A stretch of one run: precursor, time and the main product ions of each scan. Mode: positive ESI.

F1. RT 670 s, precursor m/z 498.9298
strong (>30%): 226.9516
medium (5-30%): 455.3153 362.9250 430.9110 158.9637 456.3212 122.0377 461.2983 90.9861 496.5590 457.3190 495.8515 183.0667 175.0147

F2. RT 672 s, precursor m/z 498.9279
strong (>30%): 226.9512
medium (5-30%): 455.3143 362.9236 495.5733 158.9634 433.1918 456.3088 283.1802 265.9611 497.2437 343.9928 497.1906 441.3024 458.9588

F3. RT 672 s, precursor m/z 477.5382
strong (>30%): 270.9760 433.3243 203.0719 475.7889 469.8173 419.2303 177.1113 475.1770 453.4881 475.2725 256.2590 428.0585 460.2814 413.2729

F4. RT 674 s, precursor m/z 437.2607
strong (>30%): 434.2842 184.8913 150.0938 434.7509 252.8784 301.1747 435.3021 214.2546 129.0679 245.0679 86.9598 394.0249 207.0388 275.1782

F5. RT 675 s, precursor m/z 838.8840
strong (>30%): 226.9508 566.8911
medium (5-30%): 430.9079 702.8632 362.9277 227.9554 294.9436 704.8821 772.4845 771.4803 545.3638 57.9671 134.0185 439.1521

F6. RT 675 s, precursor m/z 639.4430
strong (>30%): 569.3109 226.9476 637.4515 637.3916 283.2623 607.4003 485.3082 636.4193 227.9561 371.0089 570.3115 636.5587 635.2121 637.3298

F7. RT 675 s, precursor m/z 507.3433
strong (>30%): 469.3326 438.2458 504.8302 437.2291 505.3267 505.5406 441.2931
medium (5-30%): 171.0020 381.1821 408.1935 178.1113 397.2312 377.3645 440.1469

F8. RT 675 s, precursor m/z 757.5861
strong (>30%): 755.4536 226.9533 265.9593 216.9186 670.4981
medium (5-30%): 418.9303 182.0933 311.2139 460.8839 249.1818 414.7858 438.5101 427.2851 749.8597

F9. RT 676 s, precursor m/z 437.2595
strong (>30%): 435.2250 184.8844 434.2833 320.8577 435.2898 339.3065 150.0401 434.1367 388.8549 242.2812 378.9820 142.0561 325.1173 358.1466

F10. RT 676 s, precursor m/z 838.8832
strong (>30%): 226.9490
medium (5-30%): 430.9150 566.8861 158.9633 771.4586 770.8494 362.9225 634.8719 316.9520 702.8604 243.9382 291.1911 301.1814 498.9136

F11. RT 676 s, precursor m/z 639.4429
strong (>30%): 283.2611 226.9483 637.3987 569.3156 553.2974 203.1513 544.3786 570.3175 520.5896 606.3801 311.2920 312.3382 326.8672 229.9645

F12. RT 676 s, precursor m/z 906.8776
strong (>30%): 226.9518
medium (5-30%): 362.9271 702.8690 904.5556 635.8713 634.8790 522.5983 636.8907 904.5728 283.2632 430.9109 903.5652 770.8546 158.9630

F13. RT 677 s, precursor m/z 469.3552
strong (>30%): 467.0982 226.9534 467.2707 265.9667 266.9641 403.1869
medium (5-30%): 467.3768 467.5247 122.0640 325.1425 381.0770 465.8271 220.9378 466.3303

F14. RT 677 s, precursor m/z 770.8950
strong (>30%): 226.9506 158.9629 498.9054 430.9152 566.8920 362.9284
medium (5-30%): 265.9570 363.9397 373.2468 578.8644 517.3687 767.3608 199.1406 129.9829

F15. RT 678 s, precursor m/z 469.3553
strong (>30%): 467.1020 226.9442 265.9623 172.1143 467.2635 243.0562 466.8326
medium (5-30%): 153.0510 173.1137 129.9864 329.1801 381.1468 403.7864 467.7948

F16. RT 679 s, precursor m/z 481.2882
strong (>30%): 441.2944
medium (5-30%): 442.2989 166.0905 329.1776 402.8272 440.3620 209.0336 270.1764 441.3481 272.0114 478.3577 205.1046 175.9505 478.5121

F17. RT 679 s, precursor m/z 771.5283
strong (>30%): 226.9514 430.9152 158.9623
medium (5-30%): 566.8890 498.9009 362.9282 165.0125 227.9573 229.9524 634.8860 250.1973 706.9595 413.2184 699.8131

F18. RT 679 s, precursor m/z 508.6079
strong (>30%): 469.3305 441.2984 470.3289 438.2494 463.2492 304.9750
medium (5-30%): 256.2586 506.7633 205.1673 459.2231 306.9000 505.7782 129.9897 139.0714

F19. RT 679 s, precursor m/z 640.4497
strong (>30%): 638.2148 637.3892 638.6124 158.9633 129.9837 159.9770 302.2080 202.0777 497.2260 309.3208 311.2917 184.8860 638.3431 336.9242

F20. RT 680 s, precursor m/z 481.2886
strong (>30%): 441.2971 479.2657
medium (5-30%): 478.5228 158.9682 479.5110 279.0443 433.2293 442.3004 226.1179 293.1847 210.1185 315.1655 478.4756 431.5286

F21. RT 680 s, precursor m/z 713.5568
strong (>30%): 711.4356 226.9518 547.4478 243.0595 711.6624 294.9457 435.0538 577.4053 411.3115 379.9243 631.0709 175.1148 363.9285 375.1950

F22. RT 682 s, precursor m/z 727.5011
strong (>30%): 252.8835 226.9505 723.4882 642.2787 658.3816 253.0671 372.3517 299.1439 501.3664 529.8279 687.4339 231.1431 657.3575 249.0782

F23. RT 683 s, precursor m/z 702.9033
strong (>30%): 226.9533 430.9147 158.9636 701.3895
medium (5-30%): 566.8867 431.9173 699.4732 294.9373 362.9279 265.9630 494.2395 283.2317 569.2469 91.9796

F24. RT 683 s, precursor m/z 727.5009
strong (>30%): 226.9501 388.8441 177.1060 725.6279 305.1801 463.1977 590.4659 121.1006 219.1163 252.8802 386.8756 685.4382 387.2319 619.4261

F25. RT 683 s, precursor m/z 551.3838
strong (>30%): 481.2613 239.2426 483.2654 466.5360 482.2682 519.3350 130.1676 171.1372 122.0928 287.1519 548.8405 417.1559 111.0409 165.1326

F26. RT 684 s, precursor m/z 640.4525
strong (>30%): 638.6092 300.9698 226.9472 283.2579 265.9626 122.0948 270.9752 638.3656 520.5812 325.0742 177.0927 255.2220 436.9484 518.4012

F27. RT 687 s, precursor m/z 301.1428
strong (>30%): 185.8930 232.9772 279.0343 299.1472 151.1098 240.2381 299.1818 186.8831 283.1786

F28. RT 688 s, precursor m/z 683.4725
strong (>30%): 429.0872 226.9468 356.0722 613.3451 225.0387 239.0857 247.9548 341.0258 149.0496 207.0347 221.0863 668.5793 245.1799 530.0886

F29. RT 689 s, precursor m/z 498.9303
strong (>30%): 226.9510 362.9237 158.9637
medium (5-30%): 455.3150 294.9381 496.3308 456.3056 497.2339 430.9106 265.9666 184.8941 495.5679 431.9417 496.5806

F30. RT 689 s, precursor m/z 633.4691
strong (>30%): 226.9503 362.9248 430.9123 158.9628
medium (5-30%): 569.3083 294.9402 521.3008 431.9237 631.5649 630.4106 430.8546 159.9673 522.3069 235.1692

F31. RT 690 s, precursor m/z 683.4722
strong (>30%): 429.0868 613.3411 225.0428 341.0253 226.9520 225.0776 221.0791 133.0181 213.1364 195.0643 267.0040 227.0404 392.9469 528.4359

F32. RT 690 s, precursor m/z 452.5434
strong (>30%): 443.6632 129.0520 394.2103 227.1994 367.0175 228.2775 371.1735 393.2073 384.9756 386.9813 374.3394 389.1061 450.1927 450.3447

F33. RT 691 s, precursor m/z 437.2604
strong (>30%): 434.2882 102.8937 435.2815 435.2179 374.2664 371.1637 251.0481 243.1245 376.2634 320.8698 353.0841 434.7590 434.1202 270.9687

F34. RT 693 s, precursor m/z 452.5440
strong (>30%): 373.1618 226.9443 261.1269 386.9340 385.1799 385.2213 148.9329 351.8358 315.1579 414.2665 450.2982 450.2559 391.2127 413.0523

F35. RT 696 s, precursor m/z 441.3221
strong (>30%): 438.2323 244.0127 439.3371 439.2556 129.9851 275.1450 401.2789 438.4988 358.2294 379.2415 371.1619 385.2567 172.0287 217.1031

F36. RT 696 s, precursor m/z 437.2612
strong (>30%): 435.2959 434.2686 184.8914 434.2930 371.2386 150.0913 275.9609 122.0948 435.2315 120.9912 221.0738 268.1228 357.1530 374.2749

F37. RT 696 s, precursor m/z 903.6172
strong (>30%): 226.9512
medium (5-30%): 362.9245 430.9148 634.8665 566.8877 498.9048 702.8571 283.2607 294.9409 770.8497 445.3835 158.9649 300.1737 519.2579

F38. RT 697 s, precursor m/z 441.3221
strong (>30%): 438.2404 438.5023 439.2415 373.1509 439.2939 235.0596 116.0496 371.1568 237.9978 420.2307 275.1122 111.0452 315.1472 376.2498

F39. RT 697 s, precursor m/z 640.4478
strong (>30%): 569.3052 283.2533 637.3576 129.9921 149.0619 598.5309 133.9816 618.7385 73.0952 258.1099 227.9561 419.2481 232.9347 352.8338

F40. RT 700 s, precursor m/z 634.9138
strong (>30%): 226.9515 362.9271
medium (5-30%): 569.3030 158.9624 431.9193 430.9152 227.9540 498.8971 633.3371 195.1225 617.4413 566.8893 294.9379 261.1283

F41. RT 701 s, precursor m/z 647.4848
strong (>30%): 226.9514 211.0566 165.0571 535.3276 388.8502 644.3221 119.0529 216.9300 367.1328 140.0823 149.0616 579.8794 341.2077 193.0479

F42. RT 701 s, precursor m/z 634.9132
strong (>30%): 226.9525 362.9266 158.9651 430.9117
medium (5-30%): 498.8897 633.4091 569.3071 301.2053 438.2969 133.0873 470.2311 463.2917 632.4506 257.0779

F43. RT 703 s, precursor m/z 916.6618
strong (>30%): 226.9499 378.1960 523.6055 185.1214
medium (5-30%): 691.5302 498.9032 677.9727 913.0643 913.6087 497.3606 591.2587 204.1054 281.1223 321.1313

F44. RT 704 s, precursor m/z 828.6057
strong (>30%): 825.7040 226.9510 826.6937 719.4719 656.4137 768.5385 158.9617 553.2858 572.4820 770.5589 716.4332 658.4161 477.3128 197.9802

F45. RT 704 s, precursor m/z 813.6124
strong (>30%): 535.2693 536.2728 226.9505 265.9570 270.9793 534.2542
medium (5-30%): 811.5680 158.9634 537.2852 357.2659 628.3938 648.9781 434.2114 468.2011

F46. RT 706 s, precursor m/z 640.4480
strong (>30%): 226.9519 253.0710 371.1696 439.2665 571.3524 327.9043 191.0714 638.6736 496.3434 265.9646 339.3724 163.0842 165.0125 225.0746

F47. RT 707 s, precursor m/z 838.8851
strong (>30%): 226.9511 634.8746 217.1030
medium (5-30%): 702.8676 158.9644 430.9183 498.8995 566.8876 771.5029 362.9288 294.9372 773.4755 507.8192 836.5652

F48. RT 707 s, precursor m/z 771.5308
strong (>30%): 226.9514 498.9020 430.9111
medium (5-30%): 158.9634 566.8839 362.9244 634.8685 567.8868 663.4000 696.9680 767.6382 453.1749 769.0209 729.6270

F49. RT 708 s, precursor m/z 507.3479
strong (>30%): 505.3160 505.5490 441.2980 438.2402 464.5163 435.3234 504.2890 479.2418 117.0658 144.0723 259.0890 466.2653 306.8895 463.2749

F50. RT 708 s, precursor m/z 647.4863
strong (>30%): 535.3248 226.9514 213.0744 423.1948 537.3344 536.3245 477.3332 430.9131 167.0678 158.9642
medium (5-30%): 195.0637 305.1720 590.4502 479.2544

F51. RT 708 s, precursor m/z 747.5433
strong (>30%): 251.0916 687.4846 269.0993 205.0862 575.3502 745.5347 744.5312
medium (5-30%): 635.3724 688.5087 745.8317 576.3587 362.9264 317.1734 252.0932

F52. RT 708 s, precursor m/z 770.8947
strong (>30%): 226.9513 566.8929
medium (5-30%): 498.9010 430.9126 158.9622 362.9256 634.8680 265.9690 357.3562 663.4101 432.9166 252.0940 322.2709 292.9223

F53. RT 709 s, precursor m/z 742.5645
strong (>30%): 251.0910 205.0864 630.4001 632.4133 687.4749 269.1000 226.9505 635.3745 575.3532
medium (5-30%): 518.2670 553.3799 265.9612 317.1764 633.4003

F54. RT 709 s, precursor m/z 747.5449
strong (>30%): 251.0904 687.4797
medium (5-30%): 688.4877 205.0887 575.3582 269.1011 745.5370 744.8304 744.5364 223.0984 252.0899 635.3793 317.1721 745.8295

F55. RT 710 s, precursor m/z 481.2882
strong (>30%): 441.2938 442.2941
medium (5-30%): 479.4015 149.0327 305.0240 448.9399 243.9508 242.9230 271.1622 478.3278 478.7718 478.2364 207.0246 442.3438

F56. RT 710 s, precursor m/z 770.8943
strong (>30%): 226.9506 430.9166 566.8914 634.8737
medium (5-30%): 498.8987 362.9244 158.9666 102.9968 108.0822 768.2933 499.9214 767.4554 573.6195 465.1834

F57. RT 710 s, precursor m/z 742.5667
strong (>30%): 251.0903 630.3994 226.9505 635.3721 269.1016
medium (5-30%): 687.4768 265.9630 575.3542 306.1303 309.1601 685.4980 305.1778 572.3853 290.1304

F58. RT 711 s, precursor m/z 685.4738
strong (>30%): 683.4323
medium (5-30%): 226.9518 467.3320 187.1498 329.2428 566.8971 158.9637 649.2729 682.4065 614.3403 207.0675 257.9469 352.9010 209.0424

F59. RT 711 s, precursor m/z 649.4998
strong (>30%): 647.4471
medium (5-30%): 213.0788 535.3245 423.2000 589.4530 243.9404 226.9481 177.0532 647.6716 149.0561 645.5057 111.1291 365.1927 590.4500

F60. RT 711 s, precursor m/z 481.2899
strong (>30%): 441.2975 226.9506 174.9358 243.9445 176.0668 291.2253 422.3711 446.7751
medium (5-30%): 245.9566 331.2065 263.0571 379.1256 348.9902 479.2404

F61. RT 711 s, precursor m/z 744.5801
strong (>30%): 251.0920 687.4819 269.1024 205.0878 742.5258 226.9553 635.3718 158.9645 575.3578 430.9112 688.4878 305.1778
medium (5-30%): 233.0817 187.0711

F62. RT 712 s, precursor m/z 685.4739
strong (>30%): 683.4343
medium (5-30%): 226.9510 267.1722 221.1361 150.1279 379.9175 580.8389 270.9753 453.2552 495.2667 450.8899 574.8639 430.9003 621.2704

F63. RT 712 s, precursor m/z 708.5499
strong (>30%): 495.2669 663.4507 551.3287 664.4474 496.2711
medium (5-30%): 439.2030 665.4498 705.8048 363.1705 226.9506 552.3289 607.3913 608.4014 539.2719

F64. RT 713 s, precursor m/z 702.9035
strong (>30%): 430.9120 226.9514
medium (5-30%): 158.9636 362.9260 431.9229 566.8864 498.8980 663.4500 432.9164 701.3984 498.9762 90.9771 197.9685 301.9037

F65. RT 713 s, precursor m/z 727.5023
strong (>30%): 685.4354 686.4365
medium (5-30%): 727.4995 687.4348
weak (<5%): 688.4435 250.1450 725.0203 293.1713 689.4506 165.0918 685.6869 150.1255

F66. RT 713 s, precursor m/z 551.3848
strong (>30%): 481.2606 482.2617 226.9528 255.2816 549.3818 254.2810
medium (5-30%): 485.9878 503.2550 281.9372 548.5098 127.0344 166.0854 397.0526 217.1062

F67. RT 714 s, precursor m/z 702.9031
strong (>30%): 226.9517 430.9144 498.9002 701.3982
medium (5-30%): 158.9639 362.9305 265.9638 566.8879 431.9196 663.4495 634.8743 639.4271 699.4713 698.9977

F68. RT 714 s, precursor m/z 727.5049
strong (>30%): 685.4347 686.4390
medium (5-30%): 687.4385 226.9507
weak (<5%): 269.1008 250.1450 688.4409 293.1779

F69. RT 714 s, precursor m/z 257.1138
strong (>30%): 125.1327 255.2181 211.1221 255.0973 255.1467

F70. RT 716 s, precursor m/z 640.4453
strong (>30%): 226.9522 637.2943 569.2947 504.9499 371.1508 350.0134 634.8762 413.2593 125.0593 420.8796 207.0675 265.9583 284.2585 607.4030

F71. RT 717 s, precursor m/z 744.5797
strong (>30%): 684.5180 290.1409 269.1051 251.0936 632.4160 575.3497 742.5109 226.9489 687.4795 572.3934 233.0786 308.1572 262.1441 265.9639

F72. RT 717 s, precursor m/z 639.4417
strong (>30%): 158.9620 507.1604 401.9377 155.0718 245.1149 636.6883 637.5222 175.1097 271.1657 310.1794 338.9625 487.3231 637.3736 311.2896

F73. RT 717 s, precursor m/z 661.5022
strong (>30%): 549.3414 225.0768 377.1910 437.2134
medium (5-30%): 197.0837 658.5049 550.3396 658.3784 226.9511 252.8828 419.2037 495.2773 389.0322 549.8911

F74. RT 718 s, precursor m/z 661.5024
strong (>30%): 179.0714 549.3372 225.0760 437.2154 207.0649 550.3512 226.9492 377.2002 438.2149 658.3651 658.5107 378.1909
medium (5-30%): 490.3188 659.3810

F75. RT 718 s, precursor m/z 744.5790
strong (>30%): 251.0935 742.5206 684.5143 265.9649 381.2279 575.3580 632.4067 205.0861 469.9269
medium (5-30%): 741.4649 262.1437 573.4086 635.4332 685.5119

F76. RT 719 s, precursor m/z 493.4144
strong (>30%): 491.3037 455.2993 226.9534 381.2611 267.1688 491.8266 223.1320 301.1812 456.2552 403.9662 465.7882 491.5309 435.2028 357.1641

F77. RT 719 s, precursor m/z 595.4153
strong (>30%): 226.9527 593.3853 362.9182 525.2898 464.5263 173.0874 254.2759 310.3084 122.1035 315.3418 549.6238 592.3842 191.0685 283.3120

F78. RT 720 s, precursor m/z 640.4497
strong (>30%): 225.0753 283.2614 569.3155 362.9266 467.3167 467.3466 637.3901 636.4308 638.6185 284.2708 604.4260 197.0957 218.0806 211.0698

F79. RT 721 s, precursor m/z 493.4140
strong (>30%): 491.2992 381.2603 382.2718 455.3190 226.9505 357.8981 395.1671 294.8224 426.1280 270.9818 326.8168 158.9667 396.1726
medium (5-30%): 476.3056

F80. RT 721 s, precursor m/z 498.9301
strong (>30%): 226.9512
medium (5-30%): 362.9288 496.3256 227.9543 158.9643 496.5478 455.3072 441.2910 226.9924 496.8179 133.0824 349.1908 430.4747 497.2740

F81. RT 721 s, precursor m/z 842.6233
strong (>30%): 226.9516 782.5510 498.8960 346.1616 318.1676 347.1681 222.1463 772.4809 364.1767
medium (5-30%): 730.4538 566.8935 771.4863 634.8760 300.1582

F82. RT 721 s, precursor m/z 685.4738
strong (>30%): 683.4336
medium (5-30%): 225.0742 226.9526 467.3390 362.9229 129.9829 410.9521 683.3466 419.2233 297.0923 136.1138 207.0741 179.0760 189.0493

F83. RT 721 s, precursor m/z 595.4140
strong (>30%): 525.2892 282.3105 226.9501 158.9620 509.2712 593.3773 492.5430 526.2900 143.0350 255.2869 464.5437 593.5018 591.5013 212.2396

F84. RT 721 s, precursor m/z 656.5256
strong (>30%): 225.0766 549.3397 601.4423 207.0654 489.3167 377.1955 179.0704 546.3740
medium (5-30%): 434.2464 161.0570 197.0817 467.3294 544.3608 432.2339

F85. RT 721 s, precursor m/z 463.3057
strong (>30%): 226.9520 158.9623 203.0917 242.2888 389.0669 416.2947 366.1259 281.2458 325.0635 167.0280 293.1769 295.9409 393.2044 242.9166

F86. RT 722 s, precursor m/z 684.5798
strong (>30%): 225.0770 355.2125 226.9533 158.9616 447.9095 133.0616 613.3419 179.0672 467.3381 264.1231 243.0853 682.4231 682.5705 207.0711

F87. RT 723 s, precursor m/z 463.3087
strong (>30%): 393.2036 256.9599 226.9512 260.9341 427.7455 460.1745 399.2165 159.9744 394.0917 431.3586 156.9856 461.2067 421.3447
medium (5-30%): 309.1597

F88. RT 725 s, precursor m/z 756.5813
strong (>30%): 320.1508 226.9523 256.1322 122.0970 322.1458 472.2632 696.5150 430.9189 584.3851 158.9650 274.1476 321.1559 302.1359 644.4110

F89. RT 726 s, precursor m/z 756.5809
strong (>30%): 320.1498 584.3898 645.4068 302.1346 644.4131 317.1709 697.5211 585.3906 256.1303 321.1520 696.5148 430.9152
medium (5-30%): 228.1379 226.9529

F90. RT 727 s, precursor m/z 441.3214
strong (>30%): 439.2365 438.1140 438.2439 399.2564 438.4056 90.9803 226.9445 275.1087 368.2844 209.0394 439.3103 316.1659 421.2182 372.1598

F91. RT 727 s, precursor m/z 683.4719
strong (>30%): 226.9500 447.9181 681.5753 648.4513 371.9369 310.3121 158.9667 243.0811 501.0854 395.8914 480.9861 337.1965 311.2875 434.9000

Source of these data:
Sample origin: Cyanobacteria
Mass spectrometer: maXis
Preparation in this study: Cyanobacterial extracts fractionated in 96-well plates, analyzed by LC-ESI-qToF MS/MS on a maXis instrument.
Method: LC-ESI-qToF MS/MS, maXis
Title: Cyanobacteria
Repository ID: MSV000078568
